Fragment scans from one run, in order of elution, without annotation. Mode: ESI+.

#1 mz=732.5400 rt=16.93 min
m/z = 183.9580; 184.9502; 185.9716; 591.4927; 714.5806; 715.5578
abundance = 999; 322; 126; 85; 69; 45

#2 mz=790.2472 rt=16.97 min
m/z = 149.0450; 184.0734; 207.0533; 221.0845; 223.0636; 225.0433; 237.0795; 266.9990; 281.0513; 285.0099; 299.0620; 311.0988; 341.0180; 344.9771; 355.0701; 359.0287; 371.1008; 415.0370; 429.0891
abundance = 189; 352; 55; 50; 159; 96; 761; 151; 371; 306; 278; 34; 433; 32; 999; 326; 40; 102; 115

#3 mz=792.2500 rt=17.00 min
m/z = 149.0457; 184.0733; 223.0636; 225.0441; 237.0795; 238.0803; 239.0755; 281.0514; 283.0495; 285.0090; 287.0074; 299.0622; 301.0576; 341.0183; 342.0172; 343.0147; 355.0700; 356.0707; 357.0678; 359.0289; 361.0269; 431.0854
abundance = 67; 999; 38; 47; 278; 77; 59; 127; 68; 86; 35; 72; 43; 106; 79; 96; 272; 131; 225; 91; 88; 43

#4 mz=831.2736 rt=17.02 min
m/z = 171.8877; 184.0733; 185.0783; 222.0154; 227.7440; 229.2914; 305.6947; 353.9130; 537.8024; 553.4702; 755.5323
abundance = 49; 999; 117; 102; 51; 59; 57; 57; 59; 67; 47

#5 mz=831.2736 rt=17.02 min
m/z = 184.0150; 185.0598; 355.0524; 400.9585; 489.0658; 565.2371; 578.3531; 606.5236; 611.4321; 652.9661; 709.3921; 711.0454; 727.1291; 729.2496; 741.0534; 771.8188; 772.5825; 773.6170; 796.7734; 813.8539; 815.0694; 823.5940
abundance = 999; 233; 559; 144; 606; 133; 146; 115; 159; 250; 139; 272; 518; 147; 199; 120; 151; 195; 214; 243; 200; 145

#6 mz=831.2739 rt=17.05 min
m/z = 183.9946; 185.1043; 333.2956; 461.4221; 488.5328; 507.6060; 576.3106; 577.2151; 629.5344; 630.1528; 649.2083; 651.8481; 685.5303; 688.4700; 691.9514; 730.2629; 765.7301; 771.5706; 772.6277; 812.5909; 813.8117; 823.1331
abundance = 999; 99; 38; 56; 203; 46; 40; 71; 54; 43; 37; 38; 51; 122; 102; 79; 50; 66; 340; 159; 138; 38

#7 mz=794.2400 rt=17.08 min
m/z = 184.0733; 185.0770
abundance = 999; 142

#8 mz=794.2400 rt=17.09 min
m/z = 183.9673; 185.0665; 280.9166; 281.9922; 283.0019; 357.0997; 371.0404; 373.0948; 431.0678; 432.0825; 433.0841; 446.9890; 448.1311; 504.0188; 504.9821; 506.0411; 507.0811; 521.0958; 735.3472; 743.9586; 745.0062; 759.2094
abundance = 999; 196; 85; 64; 107; 78; 62; 60; 150; 82; 54; 65; 64; 91; 244; 170; 234; 52; 91; 84; 511; 253

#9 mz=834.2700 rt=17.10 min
m/z = 283.1729; 355.0361; 357.1410; 387.2716; 490.0585; 565.0706; 579.1022; 581.1517; 636.9412; 649.4547; 667.5413; 675.5672; 702.3232; 704.5187; 712.9817; 723.9549; 729.1831; 732.6879; 745.3898; 747.4808; 816.5886; 817.7361
abundance = 489; 226; 388; 218; 502; 460; 193; 561; 817; 520; 327; 312; 190; 217; 472; 189; 232; 242; 354; 360; 660; 999

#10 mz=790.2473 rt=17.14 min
m/z = 125.0001; 147.0667; 149.0447; 163.0596; 184.0735; 221.0856; 223.0634; 225.0432; 237.0796; 266.9983; 281.0513; 285.0098; 299.0619; 311.0969; 341.0173; 344.9763; 348.2147; 355.0701; 359.0282; 415.0372; 429.0891; 611.6768
abundance = 33; 39; 186; 32; 522; 53; 117; 111; 714; 151; 426; 288; 293; 49; 457; 58; 31; 999; 297; 79; 79; 31

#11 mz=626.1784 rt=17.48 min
m/z = 149.0450; 163.0606; 221.0846; 237.0796; 239.0952; 266.9992; 281.0514; 285.0100; 299.0620; 355.0703; 400.9847; 415.0372
abundance = 45; 32; 142; 143; 42; 37; 113; 60; 76; 999; 62; 66

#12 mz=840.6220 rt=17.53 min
m/z = 502.3083; 654.5975; 655.4995; 657.3829; 780.6880; 781.6205; 782.5155; 804.5817
abundance = 44; 50; 278; 32; 61; 102; 999; 47

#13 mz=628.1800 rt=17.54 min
m/z = 95.0851; 149.0447; 163.0604; 203.1804; 221.0843; 223.0815; 237.0792; 238.0795; 239.0783; 281.0509; 283.0480; 299.0621; 301.0596; 341.3049; 355.0699; 356.0704; 357.0675; 402.9830; 417.0357; 491.0523; 579.1216
abundance = 36; 37; 39; 31; 121; 41; 126; 35; 62; 70; 68; 64; 44; 172; 681; 369; 999; 52; 78; 56; 36

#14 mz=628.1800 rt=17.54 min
m/z = 237.0016; 238.0029; 239.0243; 269.1360; 341.2392; 342.2437; 355.0648; 356.0034; 356.9837; 578.8963; 595.0051; 610.9076
abundance = 308; 113; 154; 38; 999; 208; 351; 199; 516; 491; 160; 154

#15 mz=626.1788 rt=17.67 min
m/z = 149.0451; 163.0608; 221.0847; 237.0798; 239.0954; 266.9993; 281.0516; 285.0101; 299.0622; 355.0705; 371.0656; 400.9850; 415.0374; 418.9958; 489.0566
abundance = 75; 70; 183; 241; 57; 49; 159; 104; 112; 999; 68; 109; 94; 34; 34

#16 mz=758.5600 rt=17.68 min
m/z = 124.9999; 184.0734; 185.0770; 186.0777
abundance = 32; 999; 231; 100

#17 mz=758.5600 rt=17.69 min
m/z = 184.0304; 185.0219; 186.1083
abundance = 999; 274; 102

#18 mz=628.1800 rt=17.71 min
m/z = 149.0449; 163.0605; 221.0842; 223.0804; 237.0796; 238.0802; 239.0771; 281.0514; 282.0514; 283.0490; 285.0095; 287.0074; 299.0625; 301.0589; 355.0703; 356.0707; 357.0677; 371.0663; 373.0622; 402.9825; 417.0351; 491.0553
abundance = 96; 108; 181; 71; 254; 78; 116; 122; 57; 98; 66; 52; 88; 74; 637; 400; 999; 51; 66; 111; 104; 62

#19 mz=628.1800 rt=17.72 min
m/z = 237.0075; 238.0179; 239.0077; 341.2411; 342.2216; 354.9958; 355.9917; 356.9842; 578.0736; 578.9962; 595.0333; 610.1840; 611.0781
abundance = 673; 231; 300; 394; 121; 628; 388; 999; 179; 784; 273; 85; 291

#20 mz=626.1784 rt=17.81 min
m/z = 149.0449; 163.0607; 221.0846; 237.0796; 239.0954; 266.9988; 281.0514; 285.0099; 299.0619; 355.0703; 371.0654; 400.9847; 415.0373; 489.0563
abundance = 65; 68; 163; 240; 58; 36; 143; 74; 97; 999; 68; 85; 90; 41

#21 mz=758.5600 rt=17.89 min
m/z = 183.9881; 184.9844; 186.0053
abundance = 999; 293; 102

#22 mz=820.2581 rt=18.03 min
m/z = 149.0451; 163.0607; 181.0718; 184.0735; 221.0850; 225.0430; 237.0796; 239.0948; 281.0515; 299.0623; 311.0988; 327.0936; 341.0172; 355.0708; 359.0287; 385.1732; 415.0367; 429.0867; 720.4554; 733.4745; 760.3956; 762.4002
abundance = 94; 220; 49; 999; 82; 60; 527; 33; 127; 88; 114; 87; 87; 107; 68; 42; 60; 34; 45; 56; 35; 34

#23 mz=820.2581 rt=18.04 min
m/z = 184.0739; 237.0230; 280.9841; 355.1013; 429.0014; 503.0397; 722.3395; 724.4975; 725.1558; 733.5435; 760.3372; 761.4531; 769.7491; 771.1082
abundance = 58; 90; 79; 39; 160; 462; 32; 35; 83; 48; 147; 160; 53; 999

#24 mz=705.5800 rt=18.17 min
m/z = 184.0733; 185.0769; 186.0777
abundance = 999; 268; 103

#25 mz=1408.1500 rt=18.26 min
m/z = 686.5118; 703.5457; 704.5426; 705.5110; 717.5222; 718.5446; 886.5659; 887.5812; 888.5558
abundance = 32; 918; 999; 189; 32; 36; 489; 735; 174

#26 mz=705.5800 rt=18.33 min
m/z = 124.9999; 184.0736; 185.0771; 186.0779
abundance = 35; 999; 257; 105

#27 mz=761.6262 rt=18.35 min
m/z = 183.9974; 355.1394; 503.2463; 522.5745; 523.3558; 526.3031; 578.4664; 593.1841; 621.8746; 634.0595; 701.5602; 702.4844; 703.4148; 712.0324; 719.4321; 725.4625; 731.6549; 732.7011; 742.6015; 743.6188; 744.5566; 752.7546
abundance = 310; 99; 220; 82; 263; 91; 163; 91; 173; 180; 102; 999; 807; 116; 136; 98; 134; 154; 186; 658; 135; 83

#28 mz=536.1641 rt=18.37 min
m/z = 147.0658; 149.0450; 167.0557; 221.0847; 223.0640; 225.0433; 239.0954; 281.0515; 299.0621; 326.9663; 341.0181; 344.9770; 359.0291; 415.0374; 503.1080
abundance = 131; 498; 63; 145; 108; 32; 45; 999; 700; 120; 165; 166; 110; 545; 36

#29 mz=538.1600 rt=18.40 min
m/z = 147.0657; 149.0449; 150.0439; 151.0416; 167.0554; 221.0844; 223.0663; 225.0594; 281.0513; 282.0517; 283.0485; 299.0617; 300.0623; 301.0592; 328.9630; 343.0156; 344.9757; 346.9742; 361.0261; 415.0360; 416.0374; 417.0349
abundance = 244; 855; 111; 235; 98; 171; 124; 86; 816; 414; 981; 657; 282; 740; 170; 219; 99; 201; 167; 157; 168; 999

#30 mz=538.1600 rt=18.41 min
m/z = 281.0053; 281.9972; 282.9982; 298.9509; 504.1926; 505.0290; 519.8225; 521.0222
abundance = 101; 53; 140; 33; 35; 483; 37; 999

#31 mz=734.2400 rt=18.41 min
m/z = 184.0732; 185.0769; 237.0794; 238.0802; 239.0760
abundance = 999; 155; 144; 75; 122

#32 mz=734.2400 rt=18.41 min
m/z = 184.0363; 185.0360; 237.0536; 238.1198; 239.0801; 684.1858; 685.1532
abundance = 355; 80; 56; 36; 51; 123; 999

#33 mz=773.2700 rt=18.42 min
m/z = 184.0299; 185.0517; 186.0794; 219.2096; 329.1938; 388.2164; 429.3304; 430.9774; 484.3406; 491.3203; 519.5120; 520.5377; 587.4276; 590.5320; 649.6343; 659.6561; 695.6074; 713.2974; 725.4336; 726.5280; 742.0748; 755.5710
abundance = 999; 825; 589; 126; 230; 440; 133; 120; 198; 181; 150; 131; 133; 152; 184; 135; 140; 872; 109; 225; 192; 992

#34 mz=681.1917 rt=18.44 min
m/z = 149.0450; 163.0606; 181.0713; 221.0844; 225.0430; 237.0795; 281.0512; 299.0615; 311.0983; 355.0702
abundance = 92; 268; 48; 87; 61; 999; 110; 77; 62; 60

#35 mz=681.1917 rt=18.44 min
m/z = 162.9465; 206.9625; 222.9243; 236.9781; 310.9988; 385.0603; 459.0339
abundance = 141; 57; 33; 999; 127; 104; 109

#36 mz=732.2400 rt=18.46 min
m/z = 163.0605; 184.0733; 237.0795; 238.0800; 239.0760; 311.0977; 313.0959
abundance = 37; 742; 999; 271; 332; 54; 31

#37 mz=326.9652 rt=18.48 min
m/z = 88.0203; 97.0769; 113.0561; 137.0521; 172.1305; 183.1472; 231.8309; 251.0515
abundance = 87; 157; 657; 269; 262; 999; 581; 482

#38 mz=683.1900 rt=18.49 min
m/z = 162.9627; 207.0132; 209.0496; 222.9994; 236.9787; 237.9631; 239.0228; 311.1600; 312.0992; 313.0547; 387.1192; 459.1541; 460.1698; 461.0794; 640.4570
abundance = 144; 79; 71; 44; 999; 378; 366; 76; 50; 143; 94; 48; 43; 111; 30

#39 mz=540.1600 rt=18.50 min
m/z = 147.0658; 149.0449; 151.0415; 223.0792; 281.0511; 282.0516; 283.0484; 284.0485; 285.0458; 299.0612; 300.0618; 301.0592; 302.0598; 303.0566; 328.9636; 343.0156; 345.0139; 346.9740; 348.9709; 417.0344; 418.0345; 419.0326
abundance = 170; 633; 416; 151; 321; 277; 999; 405; 407; 209; 233; 818; 269; 290; 132; 148; 131; 165; 156; 288; 275; 863

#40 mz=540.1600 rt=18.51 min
m/z = 282.0431; 283.0247; 284.0320; 285.0290; 301.0672; 506.0346; 507.0627; 522.0095; 523.0636
abundance = 32; 103; 33; 51; 32; 33; 461; 54; 999

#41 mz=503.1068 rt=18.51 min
m/z = 147.0657; 149.0449; 167.0555; 221.0844; 239.0954; 281.0513; 299.0618; 326.9662; 341.0178; 344.9767; 359.0289; 415.0370
abundance = 291; 999; 132; 269; 77; 875; 608; 273; 207; 362; 174; 545

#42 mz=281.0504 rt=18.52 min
m/z = 104.9638; 115.0602; 149.0400; 151.0447; 163.0646; 193.1120; 205.2552; 206.0932; 206.8224; 210.1377; 224.7785; 235.2893; 245.2353; 263.2487; 264.7376; 267.2085; 268.2386; 268.8810
abundance = 716; 201; 148; 93; 247; 102; 791; 437; 999; 33; 226; 192; 206; 849; 394; 278; 89; 122

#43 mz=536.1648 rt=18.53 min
m/z = 147.0658; 149.0450; 167.0556; 221.0845; 223.0640; 225.0432; 239.0952; 281.0515; 299.0620; 326.9662; 341.0181; 344.9769; 355.0697; 359.0291; 415.0373; 503.1084
abundance = 153; 518; 60; 144; 120; 33; 39; 999; 729; 122; 162; 167; 33; 117; 539; 37

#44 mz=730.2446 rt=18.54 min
m/z = 184.0246; 237.0950; 681.1046
abundance = 102; 144; 999

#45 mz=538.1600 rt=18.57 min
m/z = 147.0658; 149.0449; 150.0440; 151.0415; 167.0559; 221.0839; 223.0650; 225.0575; 281.0514; 282.0516; 283.0486; 299.0619; 300.0620; 301.0594; 328.9626; 341.0188; 343.0155; 346.9739; 361.0257; 415.0360; 416.0377; 417.0353
abundance = 250; 830; 97; 212; 79; 154; 114; 84; 841; 352; 999; 646; 283; 684; 181; 104; 180; 204; 142; 135; 152; 914

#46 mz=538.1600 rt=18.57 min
m/z = 280.9955; 282.0088; 282.9964; 299.0082; 504.9616; 520.9820
abundance = 91; 44; 116; 30; 400; 999

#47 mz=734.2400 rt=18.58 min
m/z = 184.0733; 185.0770; 186.0773; 237.0795; 238.0800; 239.0759; 240.0778
abundance = 999; 180; 39; 231; 124; 196; 41

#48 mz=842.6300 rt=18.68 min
m/z = 656.4996; 657.5856; 782.9112; 783.5811; 784.4632; 785.0669; 804.4545; 805.5079; 842.6211
abundance = 62; 329; 45; 180; 872; 40; 999; 356; 61

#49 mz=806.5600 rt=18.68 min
m/z = 146.9820; 184.0735; 600.5080; 601.5112; 621.4866; 622.4897; 623.4923; 745.4788; 746.4821; 747.4861; 806.5594
abundance = 400; 259; 133; 86; 184; 999; 703; 40; 484; 421; 253

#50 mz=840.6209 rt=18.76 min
m/z = 655.5686; 782.0355; 782.6367
abundance = 446; 134; 999

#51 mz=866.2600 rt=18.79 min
m/z = 281.0303; 341.0217; 355.1050; 356.0410; 356.9992; 371.1180; 371.9583; 372.9703; 429.0892; 430.1351; 431.0631; 445.0509; 447.0021; 503.1125; 505.0380; 521.0641; 579.1005; 808.6171; 815.9971; 817.0921; 830.4946; 831.1397
abundance = 127; 68; 609; 617; 450; 117; 82; 149; 93; 65; 179; 99; 100; 103; 159; 86; 71; 221; 260; 999; 79; 242

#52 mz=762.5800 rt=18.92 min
m/z = 124.9998; 184.0735; 185.0771; 186.0778; 187.0816
abundance = 49; 999; 438; 480; 103

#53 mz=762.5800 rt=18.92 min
m/z = 184.0311; 185.0563; 186.0392; 187.0268
abundance = 999; 546; 614; 152

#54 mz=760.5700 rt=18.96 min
m/z = 184.0394; 185.0097; 186.1163
abundance = 999; 266; 123

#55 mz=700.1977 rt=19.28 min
m/z = 149.0450; 163.0606; 184.0735; 207.0325; 221.0846; 225.0433; 237.0797; 239.0952; 266.9994; 281.0515; 285.0101; 295.1033; 299.0622; 311.0982; 341.0180; 355.0704; 359.0290; 371.0654; 400.9852; 429.0889; 445.0839; 475.0031
abundance = 139; 121; 51; 38; 208; 113; 999; 69; 41; 120; 72; 33; 80; 69; 580; 573; 398; 45; 85; 633; 69; 83

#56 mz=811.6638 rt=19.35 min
m/z = 184.0222; 185.0836; 752.8947; 753.5818
abundance = 999; 152; 39; 427

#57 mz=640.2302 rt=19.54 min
m/z = 207.0166; 237.0431; 311.0607; 355.0110; 371.0168; 385.0761; 459.0557
abundance = 38; 999; 136; 45; 113; 58; 34

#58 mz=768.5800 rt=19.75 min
m/z = 184.0039; 185.0139; 185.9949; 526.3008; 527.2921; 528.2485; 587.6235; 627.4830; 709.5411
abundance = 999; 261; 81; 31; 75; 47; 44; 191; 125

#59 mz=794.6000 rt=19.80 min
m/z = 183.9691; 184.9764; 185.9848; 526.2301; 527.2379; 528.2424; 611.4670; 735.3583
abundance = 999; 179; 53; 44; 67; 41; 149; 632

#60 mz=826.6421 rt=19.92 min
m/z = 184.0768; 464.3929; 478.6793; 641.5422; 659.2642; 682.5225; 691.0325; 702.6970; 739.4969; 741.6741; 764.6201; 765.5006; 766.6161; 767.4653; 768.4930; 769.1171; 790.8199; 791.5783; 794.4885; 806.6328; 808.7000; 811.8095
abundance = 227; 214; 141; 174; 150; 168; 149; 159; 192; 160; 154; 152; 201; 999; 995; 143; 269; 162; 213; 168; 262; 257

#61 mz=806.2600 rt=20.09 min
m/z = 163.0605; 237.0795; 238.0800; 239.0759; 311.0981
abundance = 31; 999; 286; 258; 57

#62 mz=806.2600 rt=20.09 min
m/z = 237.0598; 238.0692; 239.0574; 747.3959; 756.3835; 757.1690
abundance = 189; 58; 61; 33; 211; 999

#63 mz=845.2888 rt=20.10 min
m/z = 183.9875; 464.3255; 661.4235; 662.5450; 704.6042; 784.4402; 785.4673; 786.5276
abundance = 79; 48; 74; 64; 30; 240; 999; 294

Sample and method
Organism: Homo sapiens
Acquired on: LTQ Velos ETD
Sample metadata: material: blood plasma; clinical group: undiagnosed disease network participant (proband or relative); method: LC-MS/MS lipidomics, positive mode
Title: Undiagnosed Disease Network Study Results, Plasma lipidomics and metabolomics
